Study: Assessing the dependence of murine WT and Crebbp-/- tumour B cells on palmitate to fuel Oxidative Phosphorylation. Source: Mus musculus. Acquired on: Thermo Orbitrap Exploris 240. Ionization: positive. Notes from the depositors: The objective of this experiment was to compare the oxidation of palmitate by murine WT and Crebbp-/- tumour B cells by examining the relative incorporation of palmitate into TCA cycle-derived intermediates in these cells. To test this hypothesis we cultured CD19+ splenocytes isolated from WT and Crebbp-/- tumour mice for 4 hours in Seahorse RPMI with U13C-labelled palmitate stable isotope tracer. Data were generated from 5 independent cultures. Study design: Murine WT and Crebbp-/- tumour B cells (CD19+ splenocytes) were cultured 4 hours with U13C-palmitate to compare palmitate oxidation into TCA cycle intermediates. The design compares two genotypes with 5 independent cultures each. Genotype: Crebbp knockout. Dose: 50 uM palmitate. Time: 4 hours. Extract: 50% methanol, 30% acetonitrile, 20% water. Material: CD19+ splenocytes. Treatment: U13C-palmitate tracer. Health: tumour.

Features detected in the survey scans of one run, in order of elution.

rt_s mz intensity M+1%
524 231.098 3.6e5 15
524 291.069 1.4e5 -
524 193.095 1.1e5 -
524 512.235 1.1e5 52
524 110.071 8.0e4 -
524 442.185 7.5e4 -
525 161.107 6.5e5 -
525 610.232 3.0e5 24
525 397.184 2.4e5 42
525 431.073 1.8e5 -
525 866.762 9.8e4 -
525 347.025 9.7e4 -
525 421.174 7.3e4 -
525 256.059 5.9e4 -
525 558.113 5.7e4 -
527 325.043 2.8e5 22
527 128.082 1.3e5 -
527 261.121 9.1e4 -
528 405.200 4.4e5 -
528 97.991 2.8e5 -
528 139.018 1.9e5 -
528 250.093 1.3e5 -
528 191.066 1.1e5 -
528 227.200 5.2e4 -
529 296.064 4.7e5 14
529 315.059 1.4e5 -
529 92.071 1.0e5 -
529 126.103 9.3e4 -
529 274.057 8.8e4 -
529 652.054 6.4e4 -
529 255.065 5.6e4 -
530 276.119 6.0e4 -
531 610.096 5.4e5 34
531 630.072 2.3e5 24
531 212.044 2.2e5 -
531 212.034 7.3e4 -
531 819.177 5.5e4 -
531 841.159 5.4e4 -
532 608.089 7.3e5 31
532 161.107 6.0e5 -
532 625.116 1.9e5 37
532 632.078 1.8e5 33
532 241.031 1.3e5 -
532 627.123 1.2e5 44
532 290.035 1.1e5 -
532 654.060 6.2e4 -
532 204.087 6.1e4 -
533 123.040 2.7e5 12
533 162.929 5.4e4 -
533 128.954 5.3e4 -
533 236.114 5.2e4 -
534 159.088 1.1e5 -
534 315.301 1.0e5 -
534 212.082 8.3e4 -
534 122.006 6.8e4 -
534 236.128 5.6e4 -
535 176.092 9.8e4 -
536 212.089 5.3e5 -
536 276.196 5.3e5 -
536 257.150 5.3e5 13
536 365.207 5.2e5 -
536 228.196 4.5e5 -
536 241.155 3.8e5 -
536 222.112 3.7e5 -
536 313.176 3.6e5 11
536 190.107 3.2e5 10
536 223.144 2.6e5 15
536 290.123 2.0e5 -
536 193.133 1.9e5 -
536 332.186 1.7e5 -
536 486.281 1.6e5 -
536 353.207 1.6e5 -
536 298.097 1.4e5 -
536 187.108 1.3e5 -
536 406.202 1.2e5 -
536 388.197 1.0e5 -
536 587.249 1.0e5 60
536 232.118 1.0e5 -
536 228.123 9.9e4 -
536 394.353 9.8e4 -
536 438.379 9.3e4 -
536 182.190 9.1e4 -
536 198.124 9.0e4 -
536 328.202 8.7e4 -
536 238.107 8.6e4 -
536 332.149 8.4e4 -
536 183.102 7.8e4 -
536 385.197 7.8e4 -
536 425.363 7.8e4 -
536 331.202 7.2e4 -
536 239.149 6.8e4 -
536 158.081 6.7e4 -
536 227.139 6.7e4 -
536 286.201 6.6e4 -
536 262.144 6.5e4 -
536 505.222 6.3e4 -
536 264.159 6.2e4 -
536 370.186 6.2e4 -
536 170.129 6.2e4 -
536 201.112 6.1e4 -
536 329.280 5.9e4 -
536 482.405 5.9e4 -
536 240.171 5.7e4 -
536 283.165 5.6e4 -
536 226.107 5.4e4 -
536 316.285 5.4e4 -
536 570.458 5.2e4 -
536 350.327 5.2e4 -
536 281.150 5.2e4 -
537 472.001 2.0e5 -
537 241.049 1.6e5 -
537 661.108 1.5e5 -
537 471.988 9.4e4 -
537 465.984 6.7e4 -
537 487.965 5.7e4 -
537 527.996 5.6e4 -
537 89.071 5.5e4 -
537 72.081 5.3e4 -
538 450.019 8.0e5 10
538 506.014 1.7e5 -
538 491.033 1.6e5 -
538 855.066 1.1e5 -
538 507.010 7.9e4 -
538 235.106 5.3e4 -
539 164.008 3.7e5 -
539 188.092 7.3e4 -
539 241.986 6.6e4 -
539 591.038 1.8e5 -
539 611.012 8.4e4 -
539 391.061 8.3e4 -
539 607.002 7.7e4 -
539 468.017 6.9e4 -
539 591.025 6.8e4 -
539 780.144 6.1e4 -
539 203.988 5.4e4 -
540 569.056 8.1e5 13
540 375.096 2.2e5 -
540 357.123 2.1e5 -
540 185.990 2.1e5 -
540 205.022 1.8e5 -
540 326.997 5.7e4 -
540 396.165 5.5e4 -
540 483.994 5.2e4 -
541 164.008 6.4e5 -
541 710.075 4.2e5 19
541 382.201 2.9e5 -
541 221.000 2.1e5 -
541 327.009 2.0e5 -
541 851.094 1.6e5 26
541 516.115 1.3e5 -
541 364.994 1.1e5 -
541 488.003 8.1e4 -
541 732.059 7.6e4 -
542 212.090 5.5e5 -
542 635.153 2.3e5 -
542 587.053 1.9e5 -
542 320.993 1.7e5 -
542 212.052 1.3e5 -
542 611.110 1.3e5 -
542 603.031 1.2e5 -
542 262.103 9.5e4 -
542 468.029 8.8e4 -
542 323.175 8.4e4 -
542 362.019 7.5e4 -
542 579.278 5.3e4 -
543 161.107 6.3e5 -
543 706.103 5.7e5 10
543 343.012 3.8e5 -
543 466.021 3.4e5 -
543 587.066 2.2e5 -
543 462.012 2.2e5 -
543 847.122 2.1e5 -
543 446.034 1.5e5 -
543 607.040 1.5e5 -
543 730.049 1.4e5 -
543 305.015 1.4e5 -
543 646.585 1.3e5 -
543 728.087 1.2e5 -
543 589.029 1.1e5 -
543 349.054 9.3e4 -
543 342.975 8.2e4 -
543 443.038 7.3e4 -
544 305.027 8.7e5 -
544 446.047 4.8e5 -
544 494.133 3.7e5 17
544 325.092 1.7e5 -
544 564.202 1.4e5 -
544 146.980 6.9e4 -
544 207.107 6.8e4 -
544 262.026 5.5e4 -
545 559.158 4.7e5 27
545 215.094 3.1e5 -
545 220.004 3.1e5 -
545 431.092 1.9e5 -
545 544.012 7.2e4 -
546 545.987 1.8e5 -
546 212.110 9.8e4 -
546 180.102 6.1e4 -
547 639.125 7.7e5 19
547 422.979 2.4e5 -
